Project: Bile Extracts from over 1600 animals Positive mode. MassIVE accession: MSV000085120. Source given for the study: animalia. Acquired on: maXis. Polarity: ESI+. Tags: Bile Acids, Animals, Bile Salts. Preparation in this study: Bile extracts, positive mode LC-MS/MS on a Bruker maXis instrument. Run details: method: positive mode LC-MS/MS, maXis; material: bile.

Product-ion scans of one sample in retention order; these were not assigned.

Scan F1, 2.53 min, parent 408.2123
339.216  533 | 310.170  420 | 295.125  1228 | 294.035  451 | 279.064  432 | 278.117  664 | 233.163  2732 | 214.102  420 | 203.096  526 | 199.065  520 | 194.021  520 | 167.036  520 | 159.084  420 | 152.110  821 | 150.092  514 | 148.063  1090 | 147.074  620 | 130.082  501 | 120.084  10000 | 120.038  445 | 112.056  439 | 103.047  633 | 96.051  451.

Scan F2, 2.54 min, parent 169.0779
169.076  10000 | 154.056  420 | 139.048  318 | 116.057  337 | 115.059  987 | 115.043  512.

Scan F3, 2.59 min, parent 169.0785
169.076  10000 | 160.078  318 | 142.066  666 | 116.061  860 | 115.056  2001.

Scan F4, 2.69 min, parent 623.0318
623.031  8815 | 559.024  443 | 558.017  3553 | 541.009  1474 | 540.005  10000 | 478.991  467 | 477.989  3828 | 475.995  2736 | 457.982  741 | 455.986  1875 | 415.968  1708 | 413.979  1741 | 395.962  403 | 393.968  2295 | 373.965  479 | 353.956  435 | 351.958  880 | 333.950  471 | 331.953  1307 | 329.956  459 | 291.935  461 | 289.945  789 | 287.946  483 | 274.929  437.

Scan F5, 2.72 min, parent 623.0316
623.031  9442 | 559.021  455 | 558.015  3524 | 541.007  1289 | 540.006  10000 | 478.983  578 | 477.988  4075 | 475.993  2410 | 457.981  946 | 455.990  1792 | 415.971  1579 | 414.965  404 | 413.975  1609 | 395.971  421 | 393.967  2673 | 373.963  544 | 353.956  675 | 352.947  423 | 351.957  988 | 333.952  434 | 331.955  1167 | 329.956  401 | 311.947  429 | 290.926  447 | 289.943  809 | 287.946  580.

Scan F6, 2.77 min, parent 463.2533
393.209  525 | 330.170  577 | 302.102  525 | 286.165  635 | 278.154  892 | 277.147  1632 | 250.171  1382 | 249.158  9585 | 249.103  974 | 235.112  787 | 232.081  507 | 219.079  583 | 207.112  764 | 203.104  875 | 200.104  525 | 199.182  635 | 187.108  3096 | 184.076  554 | 178.091  694 | 173.133  536 | 169.131  577 | 145.073  699 | 137.084  1172 | 136.078  10000 | 130.067  507 | 120.064  659 | 117.079  659 | 116.075  6895.

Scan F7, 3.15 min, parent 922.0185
922.013  10000 | 918.444  657 | 789.983  535 | 617.235  580 | 610.812  672 | 572.195  665 | 501.211  596 | 494.154  519 | 493.212  634 | 471.256  542 | 468.267  519 | 384.221  558 | 303.128  558 | 246.174  619 | 226.140  558 | 187.113  512 | 183.155  611 | 102.992  596.

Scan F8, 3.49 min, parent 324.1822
322.197  4092 | 294.183  5195 | 289.182  3132 | 276.162  3132 | 270.186  4663 | 254.173  3701 | 253.172  4839 | 241.131  3416 | 233.041  9966 | 227.114  5693 | 211.080  3452 | 202.089  3237 | 190.104  3132 | 182.117  4983 | 168.075  4058 | 161.101  3452 | 157.135  3987 | 153.077  5552 | 138.048  4128 | 137.048  8789 | 136.068  3345 | 129.108  10000 | 124.088  7437 | 120.077  3416 | 118.053  3630 | 116.071  4092 | 110.072  3665 | 102.062  3311.

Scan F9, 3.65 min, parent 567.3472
565.306  924 | 548.250  980 | 452.228  717 | 413.295  845 | 315.198  789 | 297.110  677 | 276.156  797 | 254.150  741 | 253.127  837 | 239.130  805 | 238.125  733 | 231.105  685 | 229.146  741 | 207.099  677 | 199.175  662 | 197.095  693 | 193.111  733 | 185.080  813 | 184.074  10000 | 184.032  892 | 133.101  884 | 129.102  670 | 126.061  892 | 125.002  1211 | 120.080  813 | 116.077  797 | 110.071  662 | 104.112  1116.

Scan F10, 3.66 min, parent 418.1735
373.189  445 | 340.188  408 | 323.169  491 | 314.161  427 | 309.152  532 | 281.127  417 | 252.145  441 | 249.103  427 | 242.073  404 | 237.154  422 | 236.101  404 | 235.114  1212 | 221.096  486 | 218.070  432 | 212.082  491 | 206.117  601 | 194.098  404 | 185.079  436 | 184.115  551 | 184.073  10000 | 184.015  417 | 170.058  432 | 156.080  578 | 146.062  408 | 137.052  408 | 129.105  486 | 110.068  509 | 104.109  1400.

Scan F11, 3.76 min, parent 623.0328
623.031  7809 | 559.023  505 | 558.017  3648 | 541.008  1127 | 540.005  10000 | 539.917  761 | 478.992  535 | 477.991  3838 | 475.994  2440 | 457.986  686 | 455.986  1967 | 415.971  1458 | 413.976  1467 | 395.966  592 | 393.970  2314 | 373.964  415 | 353.961  419 | 352.943  406 | 351.961  877 | 333.946  431 | 331.954  1506 | 329.958  402 | 291.942  572 | 290.923  460 | 289.943  665 | 287.950  510 | 245.941  415.

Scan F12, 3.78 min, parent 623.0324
623.031  9308 | 559.021  608 | 558.017  3357 | 541.010  1464 | 540.005  10000 | 477.988  3733 | 475.993  2586 | 457.977  491 | 455.987  2164 | 415.972  1248 | 413.975  1742 | 395.957  515 | 393.969  2693 | 373.966  517 | 353.955  540 | 352.938  413 | 351.958  901 | 333.946  568 | 331.954  1639 | 329.960  573 | 291.937  473 | 290.920  406 | 289.943  850 | 287.945  534 | 269.936  572 | 125.995  407.
